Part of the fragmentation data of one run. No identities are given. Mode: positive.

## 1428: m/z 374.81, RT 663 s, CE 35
main peaks (> 20 %): 290.72, 356.89. other peaks (≤ 20 %): 314.91.

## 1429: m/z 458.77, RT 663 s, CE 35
main peaks (> 20 %): 290.69, 374.76. other peaks (≤ 20 %): 206.86, 398.81.

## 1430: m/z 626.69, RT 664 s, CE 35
main peaks (> 20 %): 542.46. other peaks (≤ 20 %): 458.59, 520.47.

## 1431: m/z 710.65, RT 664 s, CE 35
main peaks (> 20 %): 542.07, 542.77, 625.84, 626.61. other peaks (≤ 20 %): 290.60, 458.25, 458.87, 539.83, 604.53, 623.78, 624.72, 650.62.

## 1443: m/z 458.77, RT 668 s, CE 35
main peaks (> 20 %): 290.77, 374.67. other peaks (≤ 20 %): 206.85, 398.79.

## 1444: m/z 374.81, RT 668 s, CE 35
main peaks (> 20 %): 290.80. other peaks (≤ 20 %): 212.80, 314.84, 357.00.

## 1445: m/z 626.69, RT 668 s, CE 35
main peaks (> 20 %): 542.49. other peaks (≤ 20 %): 458.53, 520.54.

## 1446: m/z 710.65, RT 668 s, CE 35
main peaks (> 20 %): 458.61, 542.47, 625.84, 626.65. other peaks (≤ 20 %): 290.78, 544.57, 604.55, 623.88.

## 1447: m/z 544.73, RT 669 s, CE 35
main peaks (> 20 %): 458.57, 460.58. other peaks (≤ 20 %): 290.74, 292.90, 376.80, 459.87, 484.76.

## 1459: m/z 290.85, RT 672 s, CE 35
main peaks (> 20 %): 206.78.

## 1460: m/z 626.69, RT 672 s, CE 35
main peaks (> 20 %): 520.67, 539.84, 541.94, 542.69. other peaks (≤ 20 %): 333.52, 458.46, 459.10, 460.70, 554.09, 554.81, 566.61, 580.55, 582.09.

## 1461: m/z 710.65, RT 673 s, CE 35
main peaks (> 20 %): 625.83. other peaks (≤ 20 %): 458.66, 539.75, 541.78, 542.61, 604.70, 620.54, 623.92, 626.75, 668.57.

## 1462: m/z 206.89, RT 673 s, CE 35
main peaks (> 20 %): 122.71.

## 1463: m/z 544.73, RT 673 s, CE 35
main peaks (> 20 %): 458.57, 459.90, 460.59. other peaks (≤ 20 %): 290.70, 292.85, 374.68, 376.79.

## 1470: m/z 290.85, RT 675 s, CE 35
main peaks (> 20 %): 206.79.

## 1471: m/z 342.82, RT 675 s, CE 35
main peaks (> 20 %): 324.14. other peaks (≤ 20 %): 212.80, 258.83, 296.11, 325.26.

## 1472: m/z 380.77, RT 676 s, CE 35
main peaks (> 20 %): 296.72, 334.73. other peaks (≤ 20 %): 212.75, 362.04.

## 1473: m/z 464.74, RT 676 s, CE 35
main peaks (> 20 %): 418.63. other peaks (≤ 20 %): 380.71.

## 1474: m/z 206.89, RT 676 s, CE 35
main peaks (> 20 %): 122.74.

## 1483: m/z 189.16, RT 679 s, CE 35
main peaks (> 20 %): 59.83, 129.91. other peaks (≤ 20 %): 83.89.

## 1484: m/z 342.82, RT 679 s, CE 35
main peaks (> 20 %): 324.15. other peaks (≤ 20 %): 109.96, 195.84, 212.96, 258.98, 296.20, 333.12.

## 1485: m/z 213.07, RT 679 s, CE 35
main peaks (> 20 %): 195.13, 195.91.

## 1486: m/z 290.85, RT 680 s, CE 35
main peaks (> 20 %): 206.74.

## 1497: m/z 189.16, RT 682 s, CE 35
main peaks (> 20 %): 59.92, 129.89. other peaks (≤ 20 %): 83.89.

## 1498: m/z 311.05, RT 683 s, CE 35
main peaks (> 20 %): 212.92, 292.83.

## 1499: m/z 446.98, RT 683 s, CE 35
main peaks (> 20 %): 310.75, 348.92, 428.74. other peaks (≤ 20 %): 410.73, 430.20.

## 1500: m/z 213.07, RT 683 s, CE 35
main peaks (> 20 %): 195.06, 195.95.

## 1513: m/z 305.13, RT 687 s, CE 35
main peaks (> 20 %): 287.07.

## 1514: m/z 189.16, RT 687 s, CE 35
main peaks (> 20 %): 59.81, 129.88. other peaks (≤ 20 %): 83.87.

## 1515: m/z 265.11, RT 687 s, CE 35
main peaks (> 20 %): 121.91, 143.88. other peaks (≤ 20 %): 110.04, 132.76, 140.98, 155.97, 213.29, 219.00, 231.96, 236.78, 247.13, 249.04.

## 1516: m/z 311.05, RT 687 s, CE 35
main peaks (> 20 %): 212.85, 292.81.

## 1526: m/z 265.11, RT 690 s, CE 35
main peaks (> 20 %): 121.99, 132.88. other peaks (≤ 20 %): 143.92.

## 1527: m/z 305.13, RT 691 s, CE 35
main peaks (> 20 %): 287.09.

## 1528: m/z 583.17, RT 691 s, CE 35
main peaks (> 20 %): 450.82, 454.26, 484.95. other peaks (≤ 20 %): 264.84, 310.21, 379.20, 397.14, 423.25, 423.88, 564.58.

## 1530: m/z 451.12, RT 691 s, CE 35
main peaks (> 20 %): 132.88, 248.13, 319.08. other peaks (≤ 20 %): 203.13, 213.04, 230.15, 247.02, 334.24, 352.98, 386.26, 415.30, 433.27, 434.19, 442.88.

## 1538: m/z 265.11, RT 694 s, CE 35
main peaks (> 20 %): 132.91.

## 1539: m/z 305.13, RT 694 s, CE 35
main peaks (> 20 %): 287.06. other peaks (≤ 20 %): 185.98.

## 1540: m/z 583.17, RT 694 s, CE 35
main peaks (> 20 %): 450.97, 454.32. other peaks (≤ 20 %): 264.86, 310.23, 423.25, 484.99, 564.94.

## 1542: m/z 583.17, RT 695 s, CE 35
main peaks (> 20 %): 310.37, 454.25, 455.23, 565.18, 566.25. other peaks (≤ 20 %): 175.18, 225.14, 248.87, 442.89, 452.26, 456.27, 479.38, 512.23, 523.33.

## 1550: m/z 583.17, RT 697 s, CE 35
main peaks (> 20 %): 450.91. other peaks (≤ 20 %): 264.89, 310.14, 423.95, 454.32, 485.03, 565.24.

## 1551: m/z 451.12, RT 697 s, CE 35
main peaks (> 20 %): 132.89, 203.99, 248.14, 319.11, 331.18. other peaks (≤ 20 %): 230.41, 231.10, 270.11, 304.85, 386.38, 387.78, 433.23, 434.22, 442.77.

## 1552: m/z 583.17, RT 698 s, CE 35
main peaks (> 20 %): 285.38, 310.15, 451.93, 454.37, 486.06, 504.03, 566.44. other peaks (≤ 20 %): 257.50, 310.97, 355.07, 359.47, 373.99, 556.22, 565.82.

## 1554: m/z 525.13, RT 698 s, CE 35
main peaks (> 20 %): 230.09, 234.93, 264.86, 313.03, 344.41, 384.08, 393.00, 402.10, 404.09, 411.34, 415.19, 426.92, 506.75, 516.63.

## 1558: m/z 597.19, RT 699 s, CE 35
main peaks (> 20 %): 278.99, 307.39, 336.92, 370.55, 468.62, 476.55, 498.99, 508.99, 578.42, 579.13, 580.54. other peaks (≤ 20 %): 358.26, 379.27, 478.27.

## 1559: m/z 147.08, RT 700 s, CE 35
main peaks (> 20 %): 129.92.

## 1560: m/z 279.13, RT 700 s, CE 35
main peaks (> 20 %): 106.02, 148.98, 201.29, 244.22, 251.35, 260.98, 269.74. other peaks (≤ 20 %): 151.21, 188.90, 207.07, 217.01, 219.05, 232.04, 236.97.

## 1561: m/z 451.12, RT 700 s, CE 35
main peaks (> 20 %): 132.90, 166.90, 203.17, 213.80, 230.85, 247.90, 319.13, 433.31. other peaks (≤ 20 %): 168.01, 203.97, 212.90, 221.36, 230.06, 443.00.

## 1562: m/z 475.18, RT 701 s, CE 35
main peaks (> 20 %): 329.16, 343.01, 360.43, 440.16, 441.16, 457.16, 458.32. other peaks (≤ 20 %): 157.69, 175.07, 303.09, 325.99, 339.10, 347.25, 379.51.

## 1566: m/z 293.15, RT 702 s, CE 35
main peaks (> 20 %): 146.94. other peaks (≤ 20 %): 129.98, 276.29.

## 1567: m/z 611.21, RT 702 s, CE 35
main peaks (> 20 %): 338.96, 372.17, 464.87, 592.87. other peaks (≤ 20 %): 308.42, 310.14, 354.37, 381.18, 449.20, 512.91, 526.26, 593.51, 594.45.

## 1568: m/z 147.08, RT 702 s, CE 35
main peaks (> 20 %): 129.89.

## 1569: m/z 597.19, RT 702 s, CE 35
main peaks (> 20 %): 299.37, 337.14, 395.11, 499.15, 561.60. other peaks (≤ 20 %): 279.25, 287.27, 351.35, 359.21, 382.41, 447.95, 562.67, 579.04.

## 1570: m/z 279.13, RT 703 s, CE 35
main peaks (> 20 %): 213.22, 259.03, 261.01, 261.93, 263.22, 270.32. other peaks (≤ 20 %): 133.75, 161.05, 189.32, 203.40, 214.69, 221.49, 237.25, 278.98.

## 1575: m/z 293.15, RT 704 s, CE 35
main peaks (> 20 %): 146.93. other peaks (≤ 20 %): 129.99.

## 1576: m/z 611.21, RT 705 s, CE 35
main peaks (> 20 %): 234.95, 292.87, 369.32, 396.01, 415.55, 448.20, 464.70, 465.37, 473.08, 474.56, 558.40, 575.44, 593.27. other peaks (≤ 20 %): 449.25.

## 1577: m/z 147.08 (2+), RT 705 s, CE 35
main peaks (> 20 %): 129.89.

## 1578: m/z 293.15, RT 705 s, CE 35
main peaks (> 20 %): 147.01, 148.01. other peaks (≤ 20 %): 129.89, 131.06, 132.11, 184.93, 258.03, 276.08, 276.91, 277.52, 284.98.

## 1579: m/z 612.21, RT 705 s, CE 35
main peaks (> 20 %): 251.00, 261.06, 305.02, 430.38, 437.53, 450.19, 462.19, 483.26, 507.19, 513.75, 550.29, 577.38, 594.36. other peaks (≤ 20 %): 293.97.

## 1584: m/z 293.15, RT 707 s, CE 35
main peaks (> 20 %): 147.00. other peaks (≤ 20 %): 129.94.

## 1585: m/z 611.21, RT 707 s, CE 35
main peaks (> 20 %): 226.05, 341.05, 355.36, 395.97, 465.21, 513.22, 556.62, 566.35, 593.08, 594.60. other peaks (≤ 20 %): 292.69, 381.08, 506.79.

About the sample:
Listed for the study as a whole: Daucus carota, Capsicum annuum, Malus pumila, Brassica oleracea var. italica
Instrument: LTQ-FT (Thermo Fisher Scientific)
This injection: tissue: fruit; organism: Capsicum annuum; isolate: KDRI2022_SE62_KP009
Study: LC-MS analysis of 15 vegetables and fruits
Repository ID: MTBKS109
